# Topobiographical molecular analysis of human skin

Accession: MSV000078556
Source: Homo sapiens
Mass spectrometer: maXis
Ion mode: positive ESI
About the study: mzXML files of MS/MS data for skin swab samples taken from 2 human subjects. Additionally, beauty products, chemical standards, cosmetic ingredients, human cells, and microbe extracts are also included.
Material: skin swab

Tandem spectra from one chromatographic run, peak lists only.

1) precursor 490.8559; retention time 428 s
dominant (>30%): 384.2311 490.8594 | intermediate (10-30%): 124.0789 133.0856 177.1111 178.1146 221.1358 243.1471 252.1670 295.6910 327.7556 350.2692 381.1949 384.7257 392.7452 482.3369 489.2910 489.3281 | minor (<10%): 155.0940 163.0777 183.1083 309.1917

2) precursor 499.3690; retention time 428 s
dominant (>30%): 490.8575 491.3603 493.3355 499.3721 | intermediate (10-30%): 102.0641 133.0845 493.8400 | minor (<10%): 221.1371 233.0637 252.1766 333.1787 392.7459 394.8053 395.2330 396.2881 415.2541 437.3409 474.1231 489.9019 491.8691 496.3788 497.3611

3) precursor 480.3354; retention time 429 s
dominant (>30%): 468.8433 469.3465 469.8479 471.3223 471.8249 477.3564 477.8591 480.3373 | intermediate (10-30%): 133.0840 221.1369 285.2787 373.2131 470.3446 472.3264 478.3602 | minor (<10%): 177.1113 254.1399 265.1594 329.2973 362.2239 362.7151 370.7253

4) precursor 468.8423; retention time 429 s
dominant (>30%): 468.8449 | intermediate (10-30%): 133.0851 166.0926 170.0749 177.1118 265.1647 285.2786 329.3050 349.7727 362.2237 362.7186 370.7365 370.7768 373.2088 460.3322 460.8337 467.2724 | minor (<10%): 125.0916 271.0794 274.1783 371.7895 373.7100

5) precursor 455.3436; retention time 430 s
dominant (>30%): 446.8295 447.3307 449.3098 449.8086 455.3451 | intermediate (10-30%): 133.0839 325.2864 340.2112 348.7210 447.8311 | minor (<10%): 177.1080 243.1474 245.2299 265.1646 285.2780 340.7087 351.1983 351.6951 438.3186 438.8188 448.3279 450.3121

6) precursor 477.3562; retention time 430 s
dominant (>30%): 468.8440 469.3484 471.3213 471.8218 477.3552 | intermediate (10-30%): 133.0863 166.0874 177.1124 264.2035 285.2686 362.2266 373.2036 373.7136 424.3296 435.2437 451.3676 469.8428 470.3450 472.3286 475.3357 | minor (<10%): 211.1384 275.2359

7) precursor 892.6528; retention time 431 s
dominant (>30%): 892.6563 | minor (<10%): 131.0741 133.0835 149.0920 177.1048 192.0913 221.1396 253.1246 285.2746 289.1486 307.1982 309.1942 383.0935 408.2585 485.2921 497.2827 645.8206 699.4408 799.2148 875.6164 876.6191 890.5683

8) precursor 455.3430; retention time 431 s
dominant (>30%): 446.8286 447.3335 449.3077 455.3419 | intermediate (10-30%): 217.1433 289.1612 325.2894 340.7056 348.7238 351.1945 427.2898 436.3683 437.3242 438.8213 447.8383 449.8120 450.3150 | minor (<10%): 197.2173 199.1273 327.7651 439.3514 440.3590

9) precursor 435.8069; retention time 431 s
dominant (>30%): 329.1853 425.3201 427.2958 427.7960 435.8066 | intermediate (10-30%): 133.0834 318.1931 329.6838 330.1897 401.3360 424.8195 433.3319 433.8219 | minor (<10%): 210.1141 243.1471 285.2686 326.7068 327.7592 377.2140 416.3043 425.8206 428.2990

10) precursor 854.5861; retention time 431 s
dominant (>30%): 854.5888 | intermediate (10-30%): 850.6370 851.6281 | minor (<10%): 101.0183 111.0806 120.0905 121.1035 129.0968 159.1185 193.9945 202.0290 251.0129 262.1812 319.0533 375.1770 467.2776 685.4930 833.6185 850.0790 852.5099 852.6370 852.9624

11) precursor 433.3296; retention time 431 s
dominant (>30%): 318.1978 424.8171 425.3202 427.2955 427.7950 | intermediate (10-30%): 133.0829 197.2261 210.1161 254.1395 326.7025 327.2176 393.2094 416.3001 425.8191 428.3041 433.3268 | minor (<10%): 187.1389 241.1516 265.1660 399.3136 422.8361 431.3087

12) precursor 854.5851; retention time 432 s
dominant (>30%): 850.6439 854.5842 | intermediate (10-30%): 109.1010 123.0763 146.1115 149.1164 177.0894 211.0895 217.1492 261.1522 315.1590 319.1529 371.2441 423.3639 427.2755 441.2540 477.2920 579.2167 678.1320 837.6219 851.5335 851.6002

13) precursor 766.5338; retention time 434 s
dominant (>30%): 766.5345 | minor (<10%): 127.1233 169.0936 190.1234 256.1608 299.1288 321.1877 329.3160 351.1778 423.3760 424.3542 434.6798 450.3060 468.3159 519.5073 535.3324 605.4683 745.5439 762.5800 763.5828 764.5076 764.5784

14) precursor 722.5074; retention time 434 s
dominant (>30%): 722.5089 | minor (<10%): 111.0806 154.0830 178.1094 227.1287 231.1615 325.1943 337.1054 337.2283 338.7049 381.1046 409.2094 560.7951 561.3132 568.4294 650.9845 701.5326 718.5594 719.4368 719.5650 720.4256 720.5556

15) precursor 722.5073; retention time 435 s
dominant (>30%): 722.5110 | minor (<10%): 147.1177 205.1922 239.1305 254.2012 259.1798 301.0919 315.8581 337.1151 365.1319 381.1080 392.1353 414.7477 442.3277 673.4284 702.5388 709.4509 718.5601 719.4307 719.4498 719.5682 720.5436

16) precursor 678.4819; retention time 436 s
dominant (>30%): 337.1031 365.1337 678.4853 | intermediate (10-30%): 366.1404 | minor (<10%): 123.1115 133.0848 163.0727 227.1376 257.1545 311.2007 338.1060 339.1075 344.1520 367.1422 407.3291 658.5056 666.9330 674.5335 675.5325 676.2697 676.6052 676.8651

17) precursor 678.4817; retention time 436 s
dominant (>30%): 337.1031 365.1337 678.4858 | intermediate (10-30%): 366.1390 | minor (<10%): 108.0403 149.1333 161.0933 222.0042 223.0969 283.2593 333.2350 338.1074 346.1808 367.1376 383.2453 641.4324 658.5135 674.5361 675.5334 676.4909 676.5265 676.9386

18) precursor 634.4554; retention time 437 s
dominant (>30%): 634.4571 | minor (<10%): 141.0492 189.1241 233.0363 235.1139 261.1360 299.1941 302.0829 336.9180 337.1051 365.1361 402.2710 425.3409 438.3435 449.3593 455.1687 527.3901 615.4590 622.4557 630.4988 631.0566 631.5087

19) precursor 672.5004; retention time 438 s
dominant (>30%): 95.0854 105.0322 105.0646 112.0908 139.0704 163.0739 171.8295 191.0237 201.0891 251.1546 296.2336 309.2082 349.2467 433.3006 480.3513 490.3640 587.3215 655.4952 656.5007 669.4291 670.4306 670.4934

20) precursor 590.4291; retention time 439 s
dominant (>30%): 590.4302 | minor (<10%): 105.0324 109.1071 112.0465 123.0410 135.1178 147.1152 151.1528 173.1350 232.0964 233.0737 279.1628 283.2534 356.2855 411.3582 412.3727 413.3708 450.7891 570.4490 573.4125 573.5030 588.4020

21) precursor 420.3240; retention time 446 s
dominant (>30%): 171.1368 | intermediate (10-30%): 172.1388 401.2149 | minor (<10%): 101.0423 101.0592 127.1121 127.1457 149.0653 153.0788 157.0961 165.0283 181.1229 203.1723 261.2162 307.1594 337.0968 357.3220 362.2244 373.3077 381.3716 403.2991 417.1962

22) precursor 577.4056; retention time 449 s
dominant (>30%): 309.2789 337.1024 577.4090 | intermediate (10-30%): 111.1099 142.0901 218.0965 239.1398 261.1111 277.2203 310.2811 313.2749 338.1012 365.1361 407.3833 453.2324 501.3734 539.8962 568.8957 569.8825 571.3785 574.3904 575.3985

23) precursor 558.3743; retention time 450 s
dominant (>30%): 309.2794 310.2780 555.3931 555.8987 556.3976 558.3795 | intermediate (10-30%): 239.1606 248.9633 261.1058 353.3096 361.7365 398.3170 479.3969 497.3505 523.3627 526.3770 539.3465 539.3853 546.8837 548.3779 549.3547 552.3430

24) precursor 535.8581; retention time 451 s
dominant (>30%): 309.2760 310.2834 524.8705 527.8472 533.3852 533.8894 535.8604 | intermediate (10-30%): 133.0849 525.3719 525.8718 527.3545 528.8351 533.4572 | minor (<10%): 102.0641 121.0968 149.1333 233.1167 411.0955 474.3135 516.4258 528.3443 533.9725

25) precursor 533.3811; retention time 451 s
dominant (>30%): 309.2776 524.8685 525.3704 533.3829 | intermediate (10-30%): 310.2791 525.8754 527.3420 527.8525 531.3591 | minor (<10%): 121.0984 135.1123 149.1284 163.0791 254.1536 262.1329 325.1871 383.7398 496.3786 514.3857 517.3947 526.3656 528.3556

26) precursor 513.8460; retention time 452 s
dominant (>30%): 309.2778 310.2797 502.8545 511.3679 511.8744 513.8485 | intermediate (10-30%): 111.0806 121.1021 133.0836 169.1169 177.0917 221.1408 457.2750 481.3494 503.3598 503.8636 504.3526 505.3338 505.8427 506.3446 | minor (<10%): 175.1158 199.1317

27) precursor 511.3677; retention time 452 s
dominant (>30%): 309.2742 502.8551 505.3354 511.3681 | intermediate (10-30%): 102.0661 133.0902 151.1186 310.2833 415.2755 455.3511 503.3641 509.3405 | minor (<10%): 135.0804 215.1177 271.2037 291.1942 298.1736 475.3721 476.3835 481.3452 498.0367 506.3445

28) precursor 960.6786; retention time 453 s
dominant (>30%): 309.2774 310.2809 960.6813 | minor (<10%): 95.0834 105.0666 133.0886 155.1261 164.1050 175.1262 177.1139 250.1850 255.1148 289.2026 305.1622 308.8306 309.3330 311.1620 311.2879 728.6458 943.6571 957.6475 958.6574

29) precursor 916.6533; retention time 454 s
dominant (>30%): 309.2766 916.6566 | intermediate (10-30%): 310.2775 321.9247 565.9663 677.9774 789.9874 | minor (<10%): 105.0646 133.0848 136.1134 248.9098 311.2812 319.9316 320.9149 420.3507 433.9367 438.3558 441.3562 453.9543 545.9467 899.6272 901.6340

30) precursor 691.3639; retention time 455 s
dominant (>30%): 571.4099 691.3686 | intermediate (10-30%): 239.0866 572.4160 681.4804 | minor (<10%): 133.0994 151.1089 173.1325 177.1075 259.1126 279.2283 283.1153 339.3029 347.2729 363.2355 387.3000 407.2910 537.3860 569.8523 588.4218 655.4408 689.4366

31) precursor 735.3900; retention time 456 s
dominant (>30%): 735.3959 | intermediate (10-30%): 365.1343 615.4457 631.4268 | minor (<10%): 107.0857 117.0705 144.1094 190.1318 221.9629 223.1464 227.1245 270.0658 277.2141 279.2252 308.1431 371.2098 454.2661 495.3326 539.2989 616.4418 634.4457 636.5780

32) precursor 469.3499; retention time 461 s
dominant (>30%): 469.3499 | intermediate (10-30%): 213.1096 450.3986 | minor (<10%): 105.0300 121.0992 127.0785 157.0832 177.0901 240.2422 245.1416 257.0654 260.2212 275.0877 303.2936 393.2742 411.2999 414.3553 449.3832 451.3640 453.3317 465.2129 467.1618

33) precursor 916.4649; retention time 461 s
dominant (>30%): 105.0326 177.0900 377.1985 677.9807 789.9907 916.4669 | intermediate (10-30%): 111.0408 123.0444 178.0943 319.9304 321.9245 378.1976 433.9470 453.9557 563.9701 577.3004 599.2776 | minor (<10%): 183.1019 339.9523 565.9642 705.3500 799.3798

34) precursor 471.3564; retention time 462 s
dominant (>30%): 471.3617 | intermediate (10-30%): 107.0835 109.1026 157.0836 163.1463 172.1252 453.3272 469.3491 | minor (<10%): 135.1161 145.0990 147.1105 173.1324 276.2760 289.1700 326.2959 343.1946 407.3278 425.3401 426.3448 428.2869 451.3837 455.3448

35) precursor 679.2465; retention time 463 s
dominant (>30%): 337.1042 365.1356 | intermediate (10-30%): 338.1067 366.1361 | minor (<10%): 105.0401 135.0762 167.1011 179.0925 186.1339 221.1326 227.1335 283.2377 337.1881 339.1091 365.2177 367.1515 401.2628 408.7367 639.2942 676.4592 677.4284 677.4514

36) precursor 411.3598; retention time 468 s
dominant (>30%): 177.0905 411.3588 | intermediate (10-30%): 107.0867 143.0871 171.1213 179.1616 199.1492 217.1901 248.2423 283.2324 319.8954 393.3556 395.3650 | minor (<10%): 105.0645 109.0615 109.0988 161.1311 175.1105 207.1791 227.2014 273.0239 323.2646

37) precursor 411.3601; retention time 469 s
dominant (>30%): 411.3591 | intermediate (10-30%): 377.3289 395.2122 395.3688 | minor (<10%): 93.0779 96.0923 105.0320 127.0740 137.1312 145.0631 147.0839 149.0969 157.0986 161.0995 178.0908 237.1700 245.2287 251.0538 252.0502 294.7879 349.2021 393.2227

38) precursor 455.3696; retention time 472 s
dominant (>30%): 455.3725 | intermediate (10-30%): 125.0961 175.0133 199.1302 200.1346 361.3202 413.1835 435.3228 | minor (<10%): 95.0525 123.1143 128.0509 133.0923 153.0926 170.1165 171.1293 175.1606 217.1962 220.1715 222.1525 315.1591 361.3646 453.4146

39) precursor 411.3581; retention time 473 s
dominant (>30%): 411.3598 | intermediate (10-30%): 177.0898 395.3683 396.4172 | minor (<10%): 91.0502 95.0428 107.0486 107.0836 129.0698 155.0867 177.1317 177.1635 187.1172 209.0953 241.1857 271.2170 273.0350 273.1555 274.1125 393.3616 395.1992 409.3705

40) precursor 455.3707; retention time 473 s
dominant (>30%): 455.3702 | intermediate (10-30%): 141.1131 361.3276 | minor (<10%): 91.0616 95.0835 121.1059 125.0962 197.0416 231.2004 239.2335 289.2740 305.2150 313.2749 342.8010 393.3414 395.3629 413.3747 414.3798 425.3176 437.3581 452.3663 453.3739

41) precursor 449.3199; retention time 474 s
dominant (>30%): 449.3227 | intermediate (10-30%): 365.1356 407.3235 | minor (<10%): 94.0762 109.0990 133.0850 134.1030 145.0489 149.0169 149.0922 157.1062 167.1192 209.0954 213.1629 267.1365 298.2597 343.2133 409.3040 413.2797 429.3742 429.8110 433.3969

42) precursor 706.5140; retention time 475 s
dominant (>30%): 365.1338 706.5135 | intermediate (10-30%): 366.1396 703.4680 | minor (<10%): 133.0872 136.1204 163.0719 177.0841 220.0918 227.1271 239.1552 243.0945 272.9485 364.0849 367.1412 377.3210 387.2649 541.4766 702.5674 703.5055 703.5705 704.5153

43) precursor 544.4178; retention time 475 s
dominant (>30%): 227.1274 339.2888 509.3826 | intermediate (10-30%): 245.1380 246.1371 510.3884 | minor (<10%): 98.1023 123.0798 125.0948 152.1003 155.1065 241.0931 252.1451 330.1935 340.2925 377.7076 507.3672 509.4692 511.3802 527.3538 528.3816 542.3860

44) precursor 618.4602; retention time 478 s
dominant (>30%): 618.4604 | intermediate (10-30%): 123.1182 147.1153 204.1598 207.1764 215.0274 223.1492 228.1982 233.0941 238.1631 277.1757 281.1619 291.1197 295.1896 365.1326 366.1439 378.1830 407.2976 428.3446 516.3538 599.4339 615.2300

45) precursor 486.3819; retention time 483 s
dominant (>30%): 486.3824 | intermediate (10-30%): 111.1204 135.1177 141.1098 147.0791 151.1064 175.0736 181.0924 209.1181 212.1102 233.0818 251.1924 265.1609 269.2264 313.2732 338.3390 425.3253 427.3527 453.3603 455.3425 | minor (<10%): 189.1186 303.2207

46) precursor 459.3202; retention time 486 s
dominant (>30%): 459.3214 | minor (<10%): 119.0838 123.0741 123.1115 125.0960 137.0939 139.1103 149.0930 163.1107 195.0843 197.1810 207.1505 245.1446 303.2173 331.2635 383.3061 397.3455 409.3600 419.3316 423.3450 427.3451 445.3560

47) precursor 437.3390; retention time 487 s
dominant (>30%): 437.3402 | minor (<10%): 97.0666 107.0870 123.1203 137.0985 156.9938 157.0910 161.1361 173.1313 177.1174 177.1527 181.1014 187.1442 195.1202 197.1343 199.1203 201.1623 213.1258 223.1452 257.1840 419.3639 435.2725

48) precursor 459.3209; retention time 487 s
dominant (>30%): 459.3215 | intermediate (10-30%): 383.3255 399.3651 427.3523 | minor (<10%): 105.0665 121.0969 135.1145 149.0944 149.1332 171.1187 171.7981 201.1341 205.1921 217.2021 221.0778 239.2349 251.1940 269.2491 293.0358 377.8386 429.2746 440.3435

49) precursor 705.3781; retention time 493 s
dominant (>30%): 365.1349 705.3838 | intermediate (10-30%): 366.1365 585.4302 586.4404 | minor (<10%): 139.0704 163.0710 175.1342 211.0692 317.2413 344.1664 367.1402 394.3473 517.3616 604.4268 605.4214 605.4556 701.4790 702.5258 702.6322 703.4833 703.6470

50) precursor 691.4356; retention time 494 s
dominant (>30%): 691.4391 | intermediate (10-30%): 227.1265 398.2246 415.2332 483.3676 653.4624 688.5059 | minor (<10%): 123.0805 185.1207 211.0988 215.1847 228.1282 231.1553 323.1446 323.2260 397.2184 484.3647 485.4189 654.4786 670.4493 689.4533 689.4997

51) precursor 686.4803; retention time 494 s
dominant (>30%): 125.0958 227.1257 397.2203 413.2140 415.2310 416.2317 483.3663 603.4388 653.4620 654.4708 | intermediate (10-30%): 107.0845 228.1292 398.2317 399.2162 414.2217 481.3441 484.3719 493.3909 651.4534 652.4459 671.4676 686.4838

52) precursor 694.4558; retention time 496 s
dominant (>30%): 694.4617 | intermediate (10-30%): 97.1005 125.0953 127.0695 151.1088 177.0907 227.1266 245.1352 249.1045 291.2145 295.2283 377.2284 379.2392 390.3185 451.3296 509.3813 510.3824 655.4734 661.4437 679.4735 691.4902 692.4706

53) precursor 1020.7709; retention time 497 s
dominant (>30%): 1020.7742 | intermediate (10-30%): 115.1124 159.1135 175.1342 203.1014 221.1430 274.2012 289.2331 338.2220 374.2071 509.3611 682.5186 717.4590 758.5246 895.4898 1004.7601 1017.5214 1017.6989 1018.5087 1018.6235 | minor (<10%): 117.0833 305.0723

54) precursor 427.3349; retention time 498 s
dominant (>30%): 107.0851 109.0996 125.0588 135.1178 143.0688 149.1340 205.1929 217.1947 271.2455 329.2819 407.3660 425.3767 | intermediate (10-30%): 133.0987 144.0701 177.1597 203.1763 207.1727 219.2070 245.2249 267.2643 273.2497 341.2792

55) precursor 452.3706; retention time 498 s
dominant (>30%): 434.3614 435.3644 452.3710 | intermediate (10-30%): 415.3522 436.3685 450.3305 | minor (<10%): 94.0626 99.0478 117.0683 119.0851 127.1121 134.0960 137.0940 149.0848 173.1325 177.0920 191.1721 373.3540 409.3561 416.3466 417.3582 449.3190

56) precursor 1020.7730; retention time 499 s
dominant (>30%): 1020.7749 | minor (<10%): 122.0660 123.0807 131.0856 154.0658 227.0598 310.2300 325.1586 333.2097 338.0979 347.2764 348.2778 367.2785 375.1810 393.2466 419.3195 439.3682 804.9697 1004.7625 1017.2054 1017.6835 1018.4996

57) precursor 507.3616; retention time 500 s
dominant (>30%): 507.3635 | minor (<10%): 103.0790 115.1104 137.1359 143.0706 173.1456 181.1230 199.1259 201.1258 217.1199 217.1609 219.1372 249.1580 261.2100 265.1610 278.1828 325.3127 373.2119 445.2513 469.3768 505.3471 505.3979

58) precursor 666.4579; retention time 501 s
dominant (>30%): 663.4646 666.4661 | intermediate (10-30%): 95.0863 109.0972 123.1137 169.1220 183.1029 197.1056 210.1285 225.1553 239.1639 267.1524 309.2857 365.1352 378.2331 383.1946 599.4288 601.4603 649.5003 651.4916 662.5502 664.4720

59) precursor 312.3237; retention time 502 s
dominant (>30%): 312.3234 | intermediate (10-30%): 105.0328 149.0601 | minor (<10%): 97.1044 125.0937 149.1235 155.1038 159.1109 163.1157 211.1672 225.1104 251.2490 275.1889 293.0323 310.3101

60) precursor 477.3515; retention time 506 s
dominant (>30%): 477.3553 | minor (<10%): 95.0853 121.0991 127.1082 137.0938 149.0895 149.1308 155.1063 156.1207 157.1034 159.1159 163.1487 165.0895 179.1801 217.2017 233.1909 273.2176 283.2089 285.1696 317.2657 419.0260 443.3820

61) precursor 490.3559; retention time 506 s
dominant (>30%): 233.1133 490.3548 | intermediate (10-30%): 234.1151 235.1337 487.3506 488.3635 | minor (<10%): 106.0736 107.0855 149.0531 152.1124 159.1109 161.0957 202.1363 207.1057 229.1916 293.1923 364.1717 391.3008 457.3597 488.2526

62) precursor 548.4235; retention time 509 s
dominant (>30%): 295.2240 539.9131 540.4113 540.9153 542.3888 548.4250 | intermediate (10-30%): 117.0873 173.1519 174.1532 239.2427 269.7187 277.2162 298.7391 337.1078 347.2780 385.7979 505.3408 533.4511 541.4217 542.9055 543.3780 545.3771

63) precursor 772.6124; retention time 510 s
dominant (>30%): 772.6157 | intermediate (10-30%): 184.0701 311.2097 337.1026 365.1306 743.7740 755.5869 756.5813 769.5923 770.5783 | minor (<10%): 112.1223 133.1054 223.1282 267.1718 273.1847 308.1391 314.2134 327.2121 330.2654 345.2268 348.2551 438.3432
